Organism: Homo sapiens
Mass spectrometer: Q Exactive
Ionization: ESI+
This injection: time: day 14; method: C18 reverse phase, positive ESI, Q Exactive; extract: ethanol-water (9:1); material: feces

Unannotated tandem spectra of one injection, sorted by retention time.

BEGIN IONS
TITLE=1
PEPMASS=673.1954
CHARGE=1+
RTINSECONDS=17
75.044 78
125.021 535
184.095 999
185.098 99
185.961 54
279.039 80
330.058 75
381.079 156
485.301 53
673.199 149
END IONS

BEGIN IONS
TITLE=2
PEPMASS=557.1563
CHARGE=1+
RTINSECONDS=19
169.035 429
187.045 311
245.051 427
257.051 645
263.061 391
275.061 999
276.063 245
391.109 308
409.119 409
451.130 291
END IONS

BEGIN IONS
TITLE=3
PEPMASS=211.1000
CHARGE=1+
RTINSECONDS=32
87.044 153
89.060 44
105.034 227
121.065 999
126.055 188
149.060 447
150.063 45
167.070 127
181.086 45
194.118 299
END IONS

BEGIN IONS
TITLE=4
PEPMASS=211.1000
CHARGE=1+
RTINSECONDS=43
87.044 66
89.060 45
105.034 551
106.037 46
149.060 999
150.063 115
175.096 35
END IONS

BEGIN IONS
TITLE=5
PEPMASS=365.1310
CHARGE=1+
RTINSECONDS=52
167.070 999
168.074 105
365.135 158
END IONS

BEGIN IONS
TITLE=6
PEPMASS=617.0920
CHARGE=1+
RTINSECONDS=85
147.117 161
213.164 91
237.164 91
255.174 383
327.103 301
345.115 999
346.120 177
368.133 337
425.073 379
448.087 166
END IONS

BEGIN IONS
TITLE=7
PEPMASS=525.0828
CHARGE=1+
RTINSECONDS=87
70.065 42
123.045 38
139.038 61
142.938 710
151.039 135
303.086 478
304.089 67
325.178 38
427.117 999
428.119 253
END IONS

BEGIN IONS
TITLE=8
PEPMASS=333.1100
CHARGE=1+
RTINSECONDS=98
87.044 37
105.034 64
137.060 900
138.063 73
149.060 702
150.063 85
167.070 999
168.074 97
275.110 280
288.099 57
END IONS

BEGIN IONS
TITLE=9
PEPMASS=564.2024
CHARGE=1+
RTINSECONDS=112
154.932 133
172.943 302
190.953 209
195.959 194
213.969 150
441.125 126
459.136 999
460.139 210
477.146 475
478.149 117
END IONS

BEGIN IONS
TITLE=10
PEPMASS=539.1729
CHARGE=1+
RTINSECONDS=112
113.964 221
138.054 141
172.942 152
181.049 999
211.930 157
309.184 169
409.099 162
427.110 193
457.122 259
475.131 181
END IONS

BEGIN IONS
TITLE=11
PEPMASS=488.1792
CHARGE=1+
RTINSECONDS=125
76.022 83
105.001 61
122.027 999
159.117 101
251.179 117
269.190 382
270.193 87
287.200 53
367.158 216
368.161 52
END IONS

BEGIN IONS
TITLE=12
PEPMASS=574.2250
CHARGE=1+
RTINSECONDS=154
154.932 150
172.943 387
190.953 265
195.959 306
213.969 185
389.200 211
451.145 117
469.157 999
470.160 245
487.168 268
END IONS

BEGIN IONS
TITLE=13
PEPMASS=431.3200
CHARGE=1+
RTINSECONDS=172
81.070 850
93.070 650
95.086 791
97.101 789
99.044 705
107.086 999
109.101 776
125.096 948
127.112 666
133.101 718
END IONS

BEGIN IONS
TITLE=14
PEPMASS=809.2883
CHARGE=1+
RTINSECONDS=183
205.098 89
241.133 184
255.113 149
283.108 86
299.138 999
300.142 190
301.117 77
429.166 70
475.171 101
633.255 62
END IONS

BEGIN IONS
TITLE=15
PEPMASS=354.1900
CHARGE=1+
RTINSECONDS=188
81.070 771
93.070 584
95.049 690
95.086 771
105.070 538
107.085 594
117.070 488
131.086 567
133.101 999
175.112 915
END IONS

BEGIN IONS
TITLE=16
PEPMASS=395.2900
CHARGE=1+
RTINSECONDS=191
81.070 472
95.086 450
107.086 423
159.117 793
197.153 422
211.148 478
213.164 452
253.195 947
254.201 445
395.294 999
END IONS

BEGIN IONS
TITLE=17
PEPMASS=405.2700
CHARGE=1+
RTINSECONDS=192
81.070 747
93.070 656
95.086 734
107.086 730
109.101 999
119.086 591
121.065 870
125.096 848
369.242 813
371.244 950
END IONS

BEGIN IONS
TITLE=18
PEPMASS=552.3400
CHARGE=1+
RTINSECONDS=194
81.070 847
85.029 999
93.070 719
95.086 952
107.085 707
109.101 710
121.101 721
133.101 714
516.313 889
534.327 784
END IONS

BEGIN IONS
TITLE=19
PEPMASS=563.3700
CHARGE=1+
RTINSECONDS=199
59.050 266
81.070 228
93.070 160
95.085 253
107.086 260
109.101 212
121.101 156
125.096 159
126.022 190
563.368 999
END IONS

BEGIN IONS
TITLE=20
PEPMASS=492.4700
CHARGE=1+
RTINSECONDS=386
95.086 45
236.237 673
237.241 53
252.269 76
264.268 999
265.272 203
282.279 71
292.850 51
311.996 46
363.172 64
END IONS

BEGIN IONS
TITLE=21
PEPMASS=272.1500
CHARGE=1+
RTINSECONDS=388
124.087 42
125.071 22
148.087 34
149.071 33
213.114 29
230.140 520
231.124 285
231.144 74
232.069 394
272.151 999
END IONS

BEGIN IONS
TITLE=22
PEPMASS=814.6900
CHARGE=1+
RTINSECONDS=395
252.268 144
253.271 44
264.268 999
265.273 186
282.278 32
616.605 84
END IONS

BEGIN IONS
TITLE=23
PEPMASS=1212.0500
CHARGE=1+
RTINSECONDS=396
109.101 31
391.406 31
617.512 999
618.516 259
643.525 204
644.532 39
END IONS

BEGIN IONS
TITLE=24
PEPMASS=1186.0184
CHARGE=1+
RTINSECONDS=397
313.273 76
591.497 376
592.499 107
617.512 999
618.515 305
END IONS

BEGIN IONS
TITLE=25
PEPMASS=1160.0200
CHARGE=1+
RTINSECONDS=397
59.050 160
152.944 40
567.114 41
591.406 59
591.496 999
592.500 256
694.511 42
711.177 41
963.090 44
1067.256 47
END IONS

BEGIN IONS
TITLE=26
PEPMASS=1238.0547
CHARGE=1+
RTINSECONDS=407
339.290 36
450.947 35
617.511 606
618.517 82
643.528 999
644.530 309
698.389 34
766.329 39
1062.465 39
1206.435 41
END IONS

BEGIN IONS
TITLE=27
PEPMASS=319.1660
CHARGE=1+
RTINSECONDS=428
64.978 19
80.948 19
82.054 16
82.945 138
87.977 21
90.976 16
155.143 16
184.889 100
319.166 999
END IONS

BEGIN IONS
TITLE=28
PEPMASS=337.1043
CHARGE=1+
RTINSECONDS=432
64.978 11
90.977 175
132.988 6
158.964 85
172.087 9
184.888 6
213.114 7
226.952 37
292.155 6
337.104 999
END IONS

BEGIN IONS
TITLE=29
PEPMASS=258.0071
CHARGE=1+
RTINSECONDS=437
80.948 114
87.977 999
90.977 66
104.008 757
105.004 99
120.987 37
147.014 145
148.009 55
190.020 213
END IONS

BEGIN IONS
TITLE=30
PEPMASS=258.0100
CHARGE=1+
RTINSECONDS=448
80.948 79
87.977 999
90.977 52
104.008 704
105.004 104
120.987 54
147.014 172
148.009 51
155.965 38
190.020 180
END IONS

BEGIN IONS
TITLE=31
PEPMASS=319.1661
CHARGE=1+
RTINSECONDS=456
59.061 16
64.978 19
69.087 16
80.948 32
82.945 71
90.977 39
183.054 19
184.889 135
319.167 999
END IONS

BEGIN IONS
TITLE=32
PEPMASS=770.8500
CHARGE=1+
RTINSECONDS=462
90.977 452
158.964 533
226.952 999
227.955 38
294.938 34
362.927 153
430.914 58
END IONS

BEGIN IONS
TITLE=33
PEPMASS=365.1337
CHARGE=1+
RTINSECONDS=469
90.977 26
254.866 46
272.877 398
290.885 111
298.823 26
300.871 112
308.807 31
318.883 31
336.803 41
365.136 999
END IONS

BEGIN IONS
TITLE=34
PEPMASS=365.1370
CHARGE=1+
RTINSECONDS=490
57.070 59
63.019 51
77.951 56
90.977 331
105.987 56
135.866 67
177.915 64
220.937 73
360.934 66
365.136 999
END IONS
